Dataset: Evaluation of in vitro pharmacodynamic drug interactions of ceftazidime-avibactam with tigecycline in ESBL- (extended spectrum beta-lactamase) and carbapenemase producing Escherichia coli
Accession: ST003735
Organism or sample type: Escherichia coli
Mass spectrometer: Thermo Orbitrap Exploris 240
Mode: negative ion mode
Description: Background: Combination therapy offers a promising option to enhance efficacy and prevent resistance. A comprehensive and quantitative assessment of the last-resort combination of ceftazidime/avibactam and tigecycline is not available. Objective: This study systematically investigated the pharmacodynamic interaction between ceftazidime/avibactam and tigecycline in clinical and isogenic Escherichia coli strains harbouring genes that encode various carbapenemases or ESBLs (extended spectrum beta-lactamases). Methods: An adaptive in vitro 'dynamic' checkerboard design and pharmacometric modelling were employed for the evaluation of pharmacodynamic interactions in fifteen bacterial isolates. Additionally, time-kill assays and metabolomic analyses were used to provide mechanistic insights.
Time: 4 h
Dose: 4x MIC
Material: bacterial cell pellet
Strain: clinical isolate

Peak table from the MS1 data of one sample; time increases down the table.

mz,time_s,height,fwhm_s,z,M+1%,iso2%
97.041,1118,1.1e5,3,-,-,-
134.036,1118,1.1e5,3,-,-,-
148.052,1118,1.1e5,2,-,-,-
123.057,1118,1.0e5,5,-,-,-
131.037,1118,9.4e4,3,-,-,-
121.052,1118,8.5e4,3,-,-,-
105.046,1118,8.3e4,2,-,-,-
171.068,1119,2.2e5,9,-,-,-
163.063,1119,1.7e5,7,-,-,-
159.068,1119,1.4e5,3,-,-,-
186.079,1119,1.3e5,7,-,-,-
175.063,1119,9.6e4,7,-,-,-
172.063,1119,8.0e4,11,-,-,-
61.018,1120,2.1e6,4,-,-,-
171.832,1121,2.0e5,16,-,-,-
167.837,1122,4.9e5,6,-,-,-
109.041,1123,6.3e5,3,-,-,-
107.036,1123,4.8e5,3,-,-,-
145.052,1123,3.5e5,3,-,-,-
132.057,1123,2.8e5,3,-,-,-
107.045,1123,2.6e5,3,-,-,-
120.057,1123,2.3e5,2,-,-,-
130.041,1123,2.3e5,3,-,-,-
131.037,1123,1.7e5,2,-,-,-
148.052,1123,1.7e5,3,-,-,-
136.052,1123,1.6e5,3,-,-,-
118.041,1123,1.6e5,3,-,-,-
105.046,1123,1.4e5,3,-,-,-
150.068,1123,1.1e5,3,-,-,-
66.010,1123,9.6e4,5,-,-,-
116.026,1123,8.4e4,4,-,-,-
61.018,1127,2.1e6,3,-,-,-
167.837,1127,4.7e5,4,-,-,-
61.018,1128,2.1e6,4,-,-,-
73.030,1130,6.6e5,6,-,-,-
91.030,1130,4.7e5,4,-,-,-
68.014,1130,4.1e5,5,-,-,-
107.036,1130,3.7e5,4,-,-,-
145.052,1130,3.0e5,4,-,-,-
132.057,1130,2.6e5,4,-,-,-
148.052,1130,1.9e5,4,-,-,-
105.046,1130,1.4e5,4,-,-,-
136.052,1130,1.4e5,5,-,-,-
66.010,1130,1.2e5,4,-,-,-
150.068,1130,1.1e5,5,-,-,-
107.025,1130,1.0e5,4,-,-,-
65.015,1131,1.4e6,6,-,-,-
175.063,1131,1.8e5,3,-,-,-
65.999,1131,1.5e5,4,-,-,-
118.041,1131,1.5e5,4,-,-,-
133.052,1131,1.4e5,4,-,-,-
131.037,1131,1.4e5,5,-,-,-
213.090,1131,1.4e5,3,-,-,-
122.036,1131,1.3e5,4,-,-,-
172.063,1131,1.2e5,7,-,-,-
183.068,1131,1.1e5,3,-,-,-
202.074,1131,1.0e5,4,-,-,-
162.068,1131,9.9e4,5,-,-,-
216.089,1131,9.8e4,3,-,-,-
210.079,1131,9.7e4,4,-,-,-
187.063,1131,8.4e4,11,-,-,-
237.090,1131,8.3e4,3,-,-,-
116.026,1131,8.2e4,4,-,-,-
86.000,1132,1.2e5,79,-,-,-
61.018,1133,2.2e6,8,-,-,-
167.837,1133,4.9e5,3,-,-,-
73.030,1137,6.6e5,5,-,-,-
90.010,1138,1.0e5,4,-,-,-
65.015,1138,1.9e6,10,-,-,-
145.052,1138,4.6e5,3,1,6,-
68.014,1138,4.4e5,6,-,-,-
134.895,1138,3.6e5,64,-,-,-
66.010,1138,1.7e5,4,-,-,-
61.018,1139,2.0e6,4,-,-,-
136.052,1139,1.8e5,7,-,-,-
61.018,1142,2.1e6,4,-,-,-
60.018,1142,1.1e5,8,-,-,-
171.832,1142,1.6e5,14,-,-,-
107.036,1143,8.5e5,5,1,5,-
145.052,1143,6.0e5,5,-,-,-
132.057,1143,5.7e5,5,-,-,-
124.052,1143,5.6e5,4,1,4,-
130.041,1143,3.9e5,5,1,9,-
131.037,1143,3.4e5,4,-,-,-
133.052,1143,3.2e5,5,-,-,-
105.046,1143,2.5e5,5,-,-,-
150.068,1143,2.1e5,5,-,-,-
138.067,1143,1.4e5,5,-,-,-
104.026,1143,1.3e5,5,-,-,-
116.026,1143,1.3e5,4,-,-,-
146.073,1143,1.1e5,5,-,-,-
120.057,1143,3.4e5,5,-,-,-
186.079,1143,3.1e5,5,-,-,-
148.052,1143,2.8e5,5,-,-,-
172.063,1143,1.9e5,4,-,-,-
185.084,1143,1.1e5,4,-,-,-
200.094,1143,1.1e5,4,-,-,-
161.084,1143,1.1e5,5,-,-,-
210.079,1143,1.1e5,4,-,-,-
183.068,1143,1.0e5,8,-,-,-
212.094,1143,8.6e4,5,-,-,-
216.089,1143,8.2e4,4,-,-,-
73.030,1144,7.0e5,5,-,-,-
68.014,1144,5.2e5,4,-,-,-
171.068,1144,4.0e5,4,-,-,-
157.052,1144,3.5e5,5,-,-,-
159.068,1144,2.8e5,9,-,-,-
147.068,1144,2.2e5,5,-,-,-
144.057,1144,1.6e5,5,-,-,-
198.079,1144,1.6e5,4,-,-,-
134.073,1144,1.5e5,5,-,-,-
108.020,1144,1.3e5,5,-,-,-
96.057,1144,1.2e5,5,-,-,-
190.074,1144,1.1e5,4,-,-,-
202.074,1144,1.0e5,4,-,-,-
83.025,1145,2.2e6,12,-,-,-
173.084,1145,1.6e5,5,-,-,-
175.063,1145,1.5e5,5,-,-,-
189.078,1145,1.4e5,4,-,-,-
213.090,1145,1.4e5,4,-,-,-
162.068,1145,1.2e5,5,-,-,-
184.063,1145,1.1e5,4,-,-,-
61.018,1147,2.1e6,5,-,-,-
167.837,1147,5.3e5,21,-,-,-
171.832,1147,1.7e5,7,-,-,-
116.026,1148,1.5e5,2,-,-,-
210.079,1148,1.9e5,4,-,-,-
61.018,1149,2.1e6,4,-,-,-
73.030,1149,7.4e5,10,-,-,-
185.084,1150,1.6e5,4,-,-,-
196.063,1150,1.2e5,4,-,-,-
90.010,1150,1.6e5,4,-,-,-
194.910,1150,9.1e4,4,-,-,-
61.018,1152,2.1e6,4,-,-,-
171.068,1152,7.7e5,4,-,-,-
198.079,1152,4.2e5,4,-,-,-
172.063,1152,3.4e5,3,-,-,-
213.090,1152,3.3e5,4,-,-,-
225.090,1152,3.1e5,4,-,-,-
173.084,1152,2.8e5,4,1,10,-
210.079,1152,2.5e5,4,-,-,-
185.084,1152,2.5e5,3,-,-,-
189.078,1152,2.5e5,4,-,-,-
175.063,1152,2.4e5,4,-,-,-
200.094,1152,2.3e5,4,-,-,-
190.074,1152,2.2e5,3,-,-,-
212.094,1152,2.2e5,4,-,-,-
184.063,1152,2.2e5,4,-,-,-
183.068,1152,2.0e5,4,-,-,-
177.078,1152,2.0e5,4,-,-,-
196.063,1152,1.8e5,3,-,-,-
237.090,1152,1.8e5,4,-,-,-
187.063,1152,1.8e5,4,-,-,-
216.089,1152,1.5e5,4,-,-,-
156.057,1152,1.4e5,4,-,-,-
227.105,1152,1.4e5,4,-,-,-
169.052,1152,1.4e5,4,-,-,-
228.089,1152,1.3e5,3,-,-,-
173.047,1152,1.3e5,4,-,-,-
239.105,1152,1.3e5,4,-,-,-
211.074,1152,1.3e5,7,-,-,-
214.074,1152,1.2e5,7,-,-,-
243.100,1152,1.2e5,7,-,-,-
252.101,1152,1.2e5,3,-,-,-
224.094,1152,1.1e5,4,-,-,-
201.078,1152,1.1e5,7,-,-,-
230.105,1152,1.1e5,4,-,-,-
204.089,1152,1.0e5,4,-,-,-
203.094,1152,1.0e5,7,-,-,-
174.068,1152,1.0e5,7,-,-,-
251.105,1152,9.8e4,7,-,-,-
158.073,1152,9.6e4,6,-,-,-
229.085,1152,9.4e4,6,-,-,-
170.047,1152,9.4e4,3,-,-,-
199.074,1152,9.4e4,4,-,-,-
223.074,1152,9.0e4,4,-,-,-
255.100,1152,8.8e4,7,-,-,-
164.083,1152,8.8e4,7,-,-,-
188.058,1152,8.3e4,7,-,-,-
180.078,1152,8.0e4,3,-,-,-
83.025,1153,1.8e6,5,-,-,-
107.036,1153,7.5e5,4,-,-,-
186.079,1153,4.8e5,4,-,-,-
157.052,1153,4.6e5,4,-,-,-
159.068,1153,4.3e5,3,1,10,-
130.041,1153,4.2e5,3,-,-,-
133.052,1153,3.5e5,3,-,-,-
118.041,1153,3.0e5,4,-,-,-
123.057,1153,2.4e5,5,-,-,-
148.052,1153,2.3e5,4,-,-,-
136.052,1153,2.2e5,4,-,-,-
134.036,1153,2.0e5,6,-,-,-
138.067,1153,1.8e5,4,-,-,-
202.074,1153,1.4e5,4,-,-,-
116.026,1153,1.3e5,4,-,-,-
149.047,1153,1.1e5,5,-,-,-
158.047,1153,9.9e4,7,-,-,-
174.079,1153,9.4e4,4,-,-,-
61.018,1153,2.0e6,4,-,-,-
145.052,1153,5.9e5,4,-,-,-
